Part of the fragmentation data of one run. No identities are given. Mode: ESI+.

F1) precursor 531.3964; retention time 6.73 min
529.2583, 61; 528.7776, 91; 526.1859, 64; 525.2640, 74; 510.3099, 59; 492.7446, 70; 470.1292, 100; 451.2440, 61; 437.7621, 75; 434.8063, 61; 427.9525, 57; 410.9352, 59; 406.2563, 59; 402.1907, 91; 389.0128, 74; 383.1779, 70; 376.1934, 68; 351.2249, 75; 349.0462, 59; 329.0568, 59; 300.1520, 55; 273.1839, 75; 243.2171, 58; 199.0937, 78; 179.0034, 83; 156.1031, 55; 131.0229, 71; 129.0710, 59

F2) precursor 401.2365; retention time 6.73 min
399.3578, 8; 399.3065, 100; 399.2494, 15; 399.2115, 25; 387.2523, 8; 385.2925, 11; 383.2030, 12; 365.7513, 10; 337.2303, 7; 336.1895, 7; 336.1530, 7; 321.2725, 8; 321.2190, 9; 315.0951, 8; 303.1767, 9; 294.8413, 7; 279.0243, 9; 273.1148, 8; 263.1220, 8; 249.1002, 8; 245.1049, 7; 235.0612, 8; 229.1193, 7; 219.0782, 8; 181.0543, 10; 174.0453, 7; 172.0790, 7; 147.0741, 8

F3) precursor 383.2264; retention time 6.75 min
381.2090, 45; 376.8382, 44; 374.7359, 49; 363.2539, 55; 342.2213, 44; 337.9543, 56; 324.9861, 40; 321.1689, 52; 316.9526, 50; 313.2077, 100; 288.2586, 49; 269.0938, 62; 265.1480, 61; 236.1273, 43; 233.1943, 61; 223.1355, 46; 219.2048, 61; 215.0579, 52; 208.9434, 41; 205.1203, 48; 195.1007, 45; 183.1169, 45; 179.1084, 48; 171.1091, 54; 143.0731, 52; 137.0202, 47; 111.1070, 57; 107.0887, 59

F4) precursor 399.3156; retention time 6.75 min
397.1890, 57; 389.6528, 47; 381.1935, 71; 364.1429, 43; 340.9392, 51; 333.2726, 58; 331.2197, 41; 313.1392, 100; 311.0417, 41; 299.1493, 42; 294.9335, 43; 288.1302, 44; 273.1112, 80; 271.1552, 50; 269.0416, 44; 257.1428, 41; 246.1592, 54; 231.0262, 47; 229.0369, 47; 225.0424, 41; 219.0545, 52; 175.0103, 42; 161.0176, 50; 135.1141, 42; 129.0800, 44; 123.0070, 40; 121.0614, 63; 116.0683, 42

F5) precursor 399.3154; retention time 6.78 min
397.1956, 100; 392.2817, 58; 363.8885, 62; 358.1894, 51; 336.0033, 59; 317.2184, 63; 315.1516, 54; 313.1473, 69; 296.0557, 54; 263.1215, 51; 247.0863, 55; 239.2448, 51; 236.0936, 49; 229.0701, 54; 220.9261, 51; 220.1074, 48; 219.1105, 49; 214.8390, 49; 209.0930, 68; 194.1151, 51; 193.0462, 55; 181.0891, 54; 177.0568, 54; 165.0916, 58; 133.0652, 67; 127.0439, 60; 124.1154, 63; 105.0675, 58

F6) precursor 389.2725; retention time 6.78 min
387.2511, 100; 387.1699, 17; 386.2245, 14; 382.9130, 13; 374.2194, 12; 347.1783, 13; 341.2039, 12; 336.2113, 10; 310.1893, 11; 295.8400, 14; 289.1345, 15; 285.1783, 12; 273.1707, 15; 271.2005, 14; 238.0795, 15; 221.1214, 15; 209.0815, 17; 206.0906, 12; 201.0728, 13; 195.1118, 13; 189.1421, 18; 169.0973, 11; 155.0803, 11; 149.0162, 10; 133.0767, 13

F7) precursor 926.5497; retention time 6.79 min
926.5455, 14; 924.5399, 17; 923.0176, 32; 922.0199, 39; 909.5329, 12; 874.7869, 11; 781.4758, 11; 726.3970, 11; 706.3586, 11; 623.4383, 12; 584.2533, 12; 535.0616, 11; 447.1943, 11; 423.1773, 11; 401.2292, 15; 338.1263, 12; 329.1181, 11; 306.9449, 12; 279.1738, 12; 273.1542, 11; 267.1059, 11; 246.0873, 10; 212.9905, 12; 189.0901, 11; 184.0721, 100; 159.1094, 11; 134.8898, 14; 125.0004, 26

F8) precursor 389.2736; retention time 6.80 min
387.2955, 11; 387.2497, 100; 387.2082, 13; 386.9157, 14; 386.2386, 12; 373.2386, 13; 363.2474, 17; 363.1791, 11; 348.8568, 11; 343.0522, 11; 331.1508, 15; 325.2160, 17; 299.0601, 12; 273.1512, 11; 271.0434, 13; 241.8442, 12; 209.9892, 11; 207.1006, 14; 204.8953, 14; 199.1191, 13; 195.1065, 11; 177.0093, 12; 173.0229, 11; 165.0480, 12; 149.0285, 15; 139.0383, 12; 121.9894, 12; 99.0819, 15

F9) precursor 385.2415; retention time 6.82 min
385.2383, 100; 383.2885, 11; 383.2177, 49; 382.2673, 13; 369.2349, 11; 367.2301, 13; 364.2916, 12; 360.2646, 15; 359.2567, 16; 347.2484, 12; 343.1299, 12; 331.2279, 12; 329.2486, 13; 324.3195, 11; 323.6568, 14; 295.1801, 15; 291.1861, 11; 249.1849, 11; 241.1762, 12; 230.1350, 12; 223.9632, 11; 217.1560, 16; 213.1855, 12; 196.1031, 15; 195.1511, 12; 193.1156, 14; 191.1073, 15; 163.0777, 12

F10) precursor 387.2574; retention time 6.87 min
385.3687, 31; 385.2934, 100; 385.2342, 82; 384.2271, 23; 371.2112, 23; 362.2772, 31; 357.2112, 26; 336.9164, 23; 329.2413, 23; 327.2653, 23; 318.0134, 23; 311.2481, 36; 303.1320, 25; 296.1863, 33; 260.1295, 25; 258.0695, 30; 250.0531, 22; 247.1316, 36; 241.1978, 28; 219.0607, 23; 218.0838, 22; 217.0827, 32; 213.1635, 23; 203.1045, 24; 184.9748, 37; 170.1473, 23; 167.0369, 28; 156.1705, 24

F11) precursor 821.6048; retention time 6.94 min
819.5658, 100; 819.4605, 28; 776.6096, 19; 722.7607, 21; 688.7594, 18; 667.8854, 19; 663.4921, 46; 621.4752, 26; 607.4720, 34; 594.4625, 25; 568.4360, 22; 567.4333, 37; 565.6083, 19; 557.4303, 23; 517.1077, 18; 511.4095, 24; 486.3501, 18; 455.3840, 46; 440.3960, 31; 439.3876, 74; 425.2432, 19; 381.3152, 45; 380.3144, 72; 304.2726, 19; 254.0911, 19; 216.1098, 18; 167.0716, 18; 159.0838, 21

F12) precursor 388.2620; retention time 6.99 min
386.2947, 30; 386.1895, 30; 385.2336, 100; 373.2728, 30; 365.0740, 24; 360.1772, 35; 354.8972, 35; 347.2710, 29; 324.3226, 25; 322.9942, 23; 312.2680, 29; 311.2547, 66; 309.0406, 21; 292.2701, 26; 290.6934, 32; 289.9270, 30; 254.9040, 23; 253.1878, 38; 252.9124, 33; 245.1453, 21; 239.1648, 27; 234.0491, 24; 221.9538, 29; 215.1162, 24; 202.1042, 29; 201.1320, 32; 178.0991, 31; 175.1129, 26

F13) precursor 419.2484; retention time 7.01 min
417.2606, 11; 417.2105, 7; 402.2338, 7; 400.2093, 7; 393.3981, 7; 385.2316, 9; 383.2441, 7; 368.6956, 8; 353.2045, 7; 333.1608, 12; 332.1530, 31; 331.1495, 100; 319.1526, 18; 318.1656, 8; 273.1443, 10; 265.1103, 7; 247.0843, 16; 239.1426, 9; 221.1036, 7; 219.0945, 24; 180.0761, 10; 178.0965, 7; 175.0817, 7; 163.0368, 7; 161.0555, 7; 125.0218, 7; 124.0467, 7; 123.0407, 11

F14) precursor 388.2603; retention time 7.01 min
386.2905, 49; 385.2879, 72; 385.2203, 82; 385.1869, 49; 382.7299, 47; 373.2574, 48; 352.1691, 47; 351.7061, 50; 346.2036, 53; 345.1823, 52; 339.8266, 56; 336.9050, 46; 335.1356, 49; 329.6672, 63; 309.2191, 58; 271.9549, 64; 253.9548, 53; 247.2439, 50; 240.8730, 61; 235.1252, 46; 223.1474, 47; 207.1005, 48; 173.0123, 48; 150.0530, 72; 149.0600, 66; 149.0195, 100; 126.9452, 51; 121.1050, 60

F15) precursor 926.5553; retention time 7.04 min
924.5231, 8; 923.0308, 10; 922.0090, 26; 909.5403, 8; 908.5284, 9; 893.5654, 14; 856.6978, 8; 837.4317, 9; 740.3804, 8; 662.3834, 9; 659.3544, 10; 596.2794, 9; 592.3734, 10; 573.5231, 11; 558.3240, 9; 537.2094, 9; 512.7137, 8; 497.3191, 9; 467.9826, 10; 304.0854, 10; 291.2061, 9; 267.1646, 9; 253.1214, 8; 235.0365, 8; 184.0740, 100; 149.0576, 9; 131.0503, 8; 129.0710, 9

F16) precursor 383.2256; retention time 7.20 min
381.3314, 81; 359.2678, 57; 347.2602, 67; 328.9018, 77; 327.2291, 72; 325.3704, 68; 324.3122, 61; 317.2136, 65; 310.2562, 81; 297.2455, 58; 286.2922, 70; 284.2081, 59; 253.0709, 80; 245.1113, 99; 243.1149, 62; 236.0602, 68; 235.1468, 74; 193.1625, 58; 189.0054, 77; 188.0762, 86; 185.0505, 100; 151.0715, 58; 143.0804, 65; 136.1225, 75; 133.1113, 100; 119.0800, 59; 115.0329, 74; 99.0443, 61

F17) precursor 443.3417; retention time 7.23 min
441.3019, 73; 441.2124, 73; 440.3106, 58; 431.2938, 71; 421.8885, 62; 405.2698, 55; 403.2362, 64; 399.8350, 79; 393.8916, 62; 391.3439, 74; 385.8472, 61; 373.7651, 91; 365.2222, 55; 341.1413, 85; 339.2727, 53; 307.1785, 56; 287.1512, 59; 281.1426, 59; 239.2478, 55; 231.0110, 58; 212.9469, 73; 211.0661, 59; 197.1382, 79; 193.0157, 100; 189.0736, 53; 181.0997, 61; 161.1010, 74; 98.9728, 55

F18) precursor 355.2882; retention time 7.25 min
353.1877, 57; 335.2151, 41; 332.8688, 41; 328.6663, 46; 308.1519, 36; 284.1804, 52; 281.1588, 65; 277.1771, 100; 275.9436, 48; 267.1737, 45; 263.1646, 41; 220.9286, 44; 217.1934, 54; 217.1553, 44; 199.1129, 42; 193.1149, 37; 187.0726, 49; 182.9980, 46; 182.1214, 63; 181.1557, 48; 155.0304, 38; 149.1253, 64; 126.9360, 53

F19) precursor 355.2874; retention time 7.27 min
353.1984, 100; 349.3134, 35; 336.7292, 46; 331.3094, 53; 314.1732, 36; 313.2813, 36; 309.2292, 57; 295.2785, 37; 290.9034, 59; 278.1372, 44; 277.1834, 87; 265.1801, 58; 263.1564, 43; 220.9362, 61; 208.1355, 42; 193.9956, 59; 161.1235, 48; 149.1521, 59; 100.0747, 57

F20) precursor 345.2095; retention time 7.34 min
343.1700, 73; 342.2763, 58; 328.2414, 78; 320.3777, 65; 301.2012, 58; 299.1974, 73; 288.2115, 68; 283.2625, 59; 281.1903, 62; 275.1646, 63; 263.1837, 69; 249.1832, 73; 245.1891, 59; 207.0633, 63; 203.1430, 88; 185.1317, 100; 175.1106, 73; 174.0979, 63; 164.0728, 67; 163.1110, 63; 161.0978, 60; 159.1177, 64; 145.1015, 65; 143.0834, 64; 131.0845, 73; 128.0635, 69; 105.0329, 58; 95.0466, 65

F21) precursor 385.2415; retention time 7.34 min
383.2212, 12; 364.1810, 14; 352.6774, 13; 330.1771, 11; 327.1894, 14; 323.2054, 11; 316.1949, 11; 315.1902, 40; 301.2115, 11; 299.2458, 12; 299.1920, 41; 298.1881, 100; 297.1864, 17; 289.1403, 13; 259.0486, 12; 258.1536, 23; 257.1503, 40; 218.1253, 20; 217.1158, 17; 213.1272, 14; 180.1102, 11; 177.1125, 11; 177.0898, 21; 167.0126, 11; 159.0738, 12; 139.1415, 11; 133.1043, 10; 91.0534, 11

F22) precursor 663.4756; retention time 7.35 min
661.5743, 54; 646.7864, 54; 630.3904, 70; 575.7598, 55; 552.2878, 61; 536.7938, 66; 498.2738, 57; 460.1707, 73; 413.2828, 57; 391.1710, 68; 385.2329, 89; 377.1089, 55; 374.1040, 65; 359.2073, 76; 355.1487, 62; 353.1598, 57; 320.2260, 68; 319.2210, 100; 317.1993, 69; 315.1976, 58; 275.0854, 81; 245.1922, 57; 239.1711, 58; 231.0929, 55; 230.1257, 59; 226.9578, 53; 171.1143, 64; 131.0867, 66

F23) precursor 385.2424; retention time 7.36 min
383.2116, 4; 367.2210, 7; 340.1977, 6; 339.1942, 19; 330.1790, 4; 321.1828, 3; 316.1951, 4; 315.1943, 8; 299.1941, 17; 298.1896, 100; 297.1842, 5; 290.1387, 5; 274.1498, 6; 269.1537, 5; 261.1452, 7; 258.1558, 10; 257.1494, 78; 244.1407, 8; 233.1180, 3; 232.1422, 3; 218.1251, 16; 217.1184, 6; 215.1041, 6; 204.1109, 5; 181.0837, 5; 178.0940, 8; 177.0860, 9; 110.0345, 5

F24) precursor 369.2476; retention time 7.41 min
367.2262, 100; 353.2460, 13; 352.1919, 12; 344.2034, 12; 342.2494, 20; 335.1796, 14; 331.2644, 12; 303.1582, 12; 282.2720, 12; 261.0419, 14; 260.1680, 13; 260.1409, 16; 259.1318, 15; 253.1564, 13; 251.1779, 12; 233.2249, 12; 205.0150, 12; 203.1045, 12; 187.1318, 12; 176.1445, 12; 175.1371, 12; 164.1439, 13; 159.1133, 12; 140.9387, 12; 123.9161, 12; 121.1008, 24; 107.0847, 12; 93.0700, 15

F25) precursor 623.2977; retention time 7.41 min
621.3783, 10; 620.4399, 16; 619.4269, 10; 577.2798, 9; 576.7535, 9; 575.2731, 8; 573.2465, 11; 564.2598, 10; 563.2617, 25; 562.2532, 30; 561.2482, 100; 546.2615, 12; 535.2668, 11; 505.2667, 8; 489.2521, 12; 488.2148, 12; 487.2200, 13; 474.2382, 11; 473.1958, 8; 407.3445, 8; 369.2312, 9; 343.1887, 9; 328.1875, 8; 280.8927, 8; 263.1235, 12; 231.1354, 9; 226.9485, 8; 217.0328, 9

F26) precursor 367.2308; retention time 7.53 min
347.2080, 65; 341.2224, 56; 331.2701, 54; 309.6849, 79; 309.1947, 51; 307.8802, 68; 303.2357, 56; 302.2141, 60; 299.3526, 54; 299.1529, 88; 282.1949, 85; 263.1523, 53; 258.1588, 88; 256.7760, 100; 253.9137, 56; 248.2339, 60; 203.1428, 66; 201.0446, 87; 195.1786, 72; 188.1526, 69; 185.1317, 68; 165.0175, 76; 163.1512, 82; 163.1055, 57; 161.0960, 71; 151.0984, 69; 136.9899, 63; 133.0607, 74

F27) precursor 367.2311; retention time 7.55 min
365.2285, 82; 359.7664, 70; 353.2647, 61; 349.2770, 77; 349.1803, 61; 347.1934, 61; 329.2412, 65; 329.1581, 61; 313.1763, 67; 306.8580, 79; 305.1207, 62; 289.9374, 92; 281.2430, 76; 268.2589, 80; 254.1612, 86; 254.1168, 79; 251.0580, 62; 243.1242, 79; 235.1357, 95; 184.1230, 68; 155.1077, 64; 155.0854, 74; 151.0031, 62; 143.1066, 100; 125.0931, 71; 112.0827, 86; 96.0446, 70; 91.0705, 65

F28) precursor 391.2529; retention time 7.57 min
389.3272, 37; 389.2650, 100; 388.2406, 47; 388.0440, 35; 385.3083, 31; 375.2098, 30; 368.6807, 36; 349.2435, 38; 348.6710, 35; 321.1443, 31; 301.2013, 31; 290.2086, 36; 245.0708, 40; 222.1765, 40; 209.1191, 41; 195.1146, 29; 194.1236, 36; 190.0905, 35; 186.9805, 31; 185.0884, 37; 179.0994, 32; 174.0244, 29; 165.0559, 32; 151.1082, 43; 149.0917, 32; 149.0223, 46; 147.0814, 35; 131.0321, 43

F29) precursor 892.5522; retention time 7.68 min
892.5443, 23; 842.5602, 13; 820.4931, 9; 743.3862, 9; 738.4216, 13; 737.3805, 13; 695.3813, 9; 679.3962, 12; 626.3580, 12; 625.3560, 26; 614.3826, 9; 602.8441, 9; 590.3505, 9; 588.8475, 9; 539.4770, 10; 468.2110, 10; 457.2107, 9; 429.1712, 10; 416.1566, 11; 329.1173, 13; 301.0883, 16; 230.0624, 10; 196.1309, 11; 192.1045, 9; 185.1182, 11; 184.0722, 100; 158.9635, 12; 105.0696, 11

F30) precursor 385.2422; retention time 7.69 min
383.3113, 26; 383.2208, 15; 369.1622, 15; 367.2229, 26; 340.1983, 20; 333.2582, 15; 320.2673, 13; 299.1626, 79; 299.1150, 12; 260.1390, 13; 259.1272, 35; 257.1505, 13; 247.1295, 20; 243.1272, 15; 231.1352, 21; 229.1184, 20; 225.0992, 13; 219.0958, 48; 218.1265, 22; 217.1185, 23; 207.0963, 12; 195.1064, 14; 192.0989, 15; 180.0692, 18; 179.0677, 100; 178.0938, 18; 167.0332, 14; 157.0994, 13

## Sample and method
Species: Cyanobacteria
Instrument: maXis
Preparation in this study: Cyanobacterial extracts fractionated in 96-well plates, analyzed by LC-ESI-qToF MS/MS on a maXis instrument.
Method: LC-ESI-qToF MS/MS, maXis
Dataset: Cyanobacteria
